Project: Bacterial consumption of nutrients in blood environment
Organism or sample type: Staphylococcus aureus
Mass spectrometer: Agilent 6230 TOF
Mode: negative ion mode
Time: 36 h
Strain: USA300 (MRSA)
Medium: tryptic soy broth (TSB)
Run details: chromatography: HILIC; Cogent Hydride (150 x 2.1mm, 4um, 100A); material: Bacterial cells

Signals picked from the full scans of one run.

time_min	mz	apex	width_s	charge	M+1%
2.76	483.112	1.1e5	22	1	20
2.76	282.961	5.5e4	28	-	-
2.80	693.249	1.6e5	15	1	33
2.85	1065.925	6.2e4	46	1	34
2.86	144.922	5.4e5	65	1	13
2.86	354.069	2.6e5	20	1	14
2.96	80.974	3.0e6	64	-	-
2.96	82.972	9.6e5	66	-	-
2.96	112.936	4.3e5	51	-	-
3.00	135.970	4.1e5	116	-	-
3.00	667.233	8.5e4	16	1	30
3.03	569.256	6.5e4	17	1	33
3.03	217.046	5.6e4	13	1	10
3.05	238.986	7.4e4	103	-	-
3.08	982.990	8.2e4	122	-	-
3.10	442.017	1.4e5	18	-	-
3.11	344.039	9.9e4	23	1	16
3.15	425.107	5.5e4	20	-	-
3.16	699.187	6.4e4	20	1	30
3.21	239.981	7.7e4	108	-	-
3.25	191.018	4.8e5	48	1	8
3.30	215.031	1.1e5	16	-	-
3.30	371.038	6.4e4	8	-	-
3.30	209.029	5.5e4	41	-	-
3.35	363.106	1.6e5	22	-	-
3.35	293.064	1.6e5	12	1	14
3.35	365.097	7.6e4	37	-	-
3.40	237.984	7.3e5	113	-	-
3.41	264.074	7.4e4	13	-	-
3.45	601.211	8.5e4	22	1	34
3.50	349.091	1.3e5	32	1	17
3.50	486.184	7.1e4	22	-	-
3.51	312.059	5.9e4	15	-	-
3.55	250.058	3.1e5	14	1	12
3.55	277.078	9.4e4	15	1	14
3.56	261.055	1.7e5	21	1	14
3.58	393.118	6.3e4	29	-	-
3.66	134.893	4.4e5	94	-	-
3.66	263.055	1.5e5	14	1	13
3.66	290.075	5.8e4	11	-	-
3.68	136.890	1.6e5	93	-	-
3.68	135.893	5.4e4	92	-	-
3.71	309.089	6.9e4	14	1	20
3.73	379.099	4.2e5	33	-	-
3.76	381.100	1.4e5	30	1	18
3.78	380.105	7.6e4	34	-	-
3.83	523.251	2.0e6	23	1	29
3.83	612.263	7.5e4	30	-	-
3.83	571.496	5.8e4	66	1	40
3.88	525.248	6.7e5	45	1	28
3.88	552.266	6.3e4	49	-	-
3.93	527.246	2.1e5	48	1	30
3.95	404.108	5.3e4	42	1	23
3.98	377.085	4.2e5	52	-	-
3.98	586.290	1.3e5	29	1	35
4.00	539.138	1.0e5	15	1	23
4.01	488.236	5.3e4	30	-	-
4.06	215.032	1.2e6	16	-	-
4.06	217.029	4.0e5	16	-	-
4.06	461.218	3.6e5	30	-	-
4.06	425.243	1.6e5	24	-	-
4.06	242.049	1.5e5	16	-	-
4.06	225.061	5.6e4	16	-	-
4.09	463.217	1.4e5	29	-	-
4.09	216.038	9.9e4	27	-	-
4.09	293.052	8.1e4	12	-	-
4.09	206.055	7.4e4	21	1	16
4.11	277.070	6.4e5	13	1	12
4.11	304.089	1.6e5	14	-	-
4.11	462.222	9.2e4	29	-	-
4.14	137.034	2.2e5	22	1	9
4.14	173.011	1.1e5	23	-	-
4.16	200.036	7.8e4	18	1	14
4.16	355.091	5.3e4	15	-	-
4.18	251.028	1.4e5	21	-	-
4.18	329.092	1.1e5	13	1	20
4.19	61.988	5.0e5	133	-	-
4.19	339.096	4.8e5	13	1	15
4.26	389.123	1.5e5	35	-	-
4.26	863.433	6.5e4	31	-	-
4.26	112.039	6.1e4	68	-	-
4.26	353.144	5.7e4	29	-	-
4.26	489.266	5.5e4	42	-	-
4.28	323.102	2.7e5	12	1	17
4.29	480.152	1.2e5	20	1	24
4.31	553.234	2.4e5	43	1	33
4.31	325.105	1.2e5	8	-	-
4.31	237.087	9.0e4	83	-	-
4.31	475.263	7.7e4	43	-	-
4.31	479.257	5.9e4	50	1	37
4.36	453.194	1.5e5	33	1	26
4.36	435.235	9.5e4	48	-	-
4.36	455.227	8.4e4	12	-	-
4.38	364.162	1.7e5	46	-	-
4.38	325.113	1.3e5	7	-	-
4.38	366.165	7.8e4	38	-	-
4.39	358.196	1.3e5	10	1	21
4.39	289.138	7.2e4	21	-	-
4.41	442.223	7.1e4	12	-	-
4.41	487.302	6.9e4	8	-	-
4.49	391.101	2.7e6	14	1	15
4.49	418.119	4.0e5	14	1	17
4.51	469.116	4.3e5	13	1	18
4.53	401.129	2.0e5	15	-	-
4.54	420.127	6.9e4	11	-	-
4.59	302.073	6.4e4	8	-	-
4.61	402.121	1.1e5	5	-	-
4.63	888.269	7.5e4	10	1	39
4.64	499.185	7.3e4	20	1	32
4.64	295.105	5.9e4	40	1	17
4.66	236.023	9.3e4	5	-	-
4.69	91.003	4.9e6	94	1	2
4.69	632.296	8.6e4	7	-	-
4.69	132.925	5.9e4	15	-	-
4.73	362.100	6.4e5	14	1	18
4.73	440.118	7.3e4	13	-	-
4.78	378.095	9.9e4	11	-	-
4.79	239.058	3.7e5	5	1	12
4.79	326.123	3.2e5	13	1	20
4.79	401.114	1.4e5	14	-	-
4.79	293.115	1.4e5	4	-	-
4.79	203.081	9.8e4	4	-	-
4.79	491.252	8.8e4	5	1	36
4.79	271.069	7.6e4	4	-	-
4.79	387.184	5.5e4	6	-	-
4.79	249.086	5.3e4	4	-	-
4.81	245.112	1.7e5	13	-	-
4.81	286.140	1.5e5	12	-	-
4.81	180.065	1.1e5	5	1	12
4.81	681.178	7.7e4	13	1	30
4.81	346.156	7.1e4	8	-	-
4.81	300.154	6.6e4	6	-	-
4.81	455.244	5.6e4	12	1	36
4.83	425.270	6.8e5	8	1	25
4.83	473.209	4.1e5	16	1	28
4.83	448.228	4.0e5	6	1	28
4.83	461.240	3.3e5	33	1	27
4.83	409.244	2.4e5	8	1	24
4.83	164.070	2.3e5	5	1	11
4.83	259.128	2.2e5	25	1	13
4.83	485.260	2.0e5	10	1	33
4.83	582.270	9.3e4	20	1	33
4.83	229.118	7.9e4	34	-	-
4.83	457.262	7.7e4	60	-	-
4.83	488.262	6.5e4	22	-	-
4.83	421.217	6.4e4	42	-	-
4.83	210.076	6.2e4	5	-	-
4.83	255.053	5.4e4	7	-	-
4.84	445.221	3.3e5	31	1	25
4.84	200.045	2.2e5	4	-	-
4.84	263.996	9.5e4	5	1	22
4.84	732.392	7.9e4	16	-	-
4.84	768.464	7.9e4	15	1	48
4.84	465.238	6.3e4	14	-	-
4.84	783.393	5.9e4	15	1	47
4.84	451.229	5.7e4	33	-	-
4.84	261.107	5.5e4	9	-	-
4.86	539.263	1.8e5	7	1	33
4.86	268.094	7.9e4	6	-	-
4.86	588.109	7.3e4	13	1	27
4.86	216.082	6.5e4	9	-	-
4.88	328.116	6.9e5	16	-	-
4.88	330.115	2.4e5	17	1	16
4.88	355.135	6.3e4	17	-	-
4.89	292.138	2.8e5	17	-	-
4.89	216.042	1.4e5	7	-	-
4.89	383.121	1.3e5	4	-	-
4.89	962.543	5.4e4	9	1	60
4.91	545.282	3.1e5	5	1	35
4.91	429.233	2.6e5	7	-	-
4.91	471.279	1.9e5	5	-	-
4.91	749.350	1.5e5	20	1	44
4.91	344.180	9.6e4	16	-	-
4.91	601.249	8.9e4	4	-	-
4.91	247.092	8.8e4	5	-	-
4.91	424.117	7.0e4	8	-	-
4.91	318.110	6.3e4	4	-	-
4.91	443.247	5.8e4	21	-	-
4.91	507.246	5.7e4	13	1	35
4.93	525.247	8.9e5	5	1	30
4.93	425.260	2.6e5	5	1	25
4.93	423.108	2.0e5	13	-	-
4.93	358.191	7.4e4	16	-	-
4.93	552.269	6.5e4	6	-	-
4.93	379.168	6.5e4	12	-	-
4.93	603.263	5.6e4	7	-	-
4.93	622.306	5.5e4	6	1	40
4.94	132.029	1.3e6	6	1	5
4.94	134.866	2.2e5	5	-	-
4.94	132.866	1.9e5	6	-	-
4.94	461.235	1.3e5	5	-	-
4.94	136.862	7.5e4	5	-	-
4.94	270.072	6.3e4	5	-	-
4.94	463.233	5.9e4	4	-	-
4.96	669.397	1.6e6	15	1	43
4.96	705.373	2.0e5	15	1	42
4.96	634.327	1.8e5	20	1	29
4.98	173.011	1.3e6	9	1	8
4.98	137.034	1.1e6	9	1	8
4.98	183.040	5.1e5	9	1	11
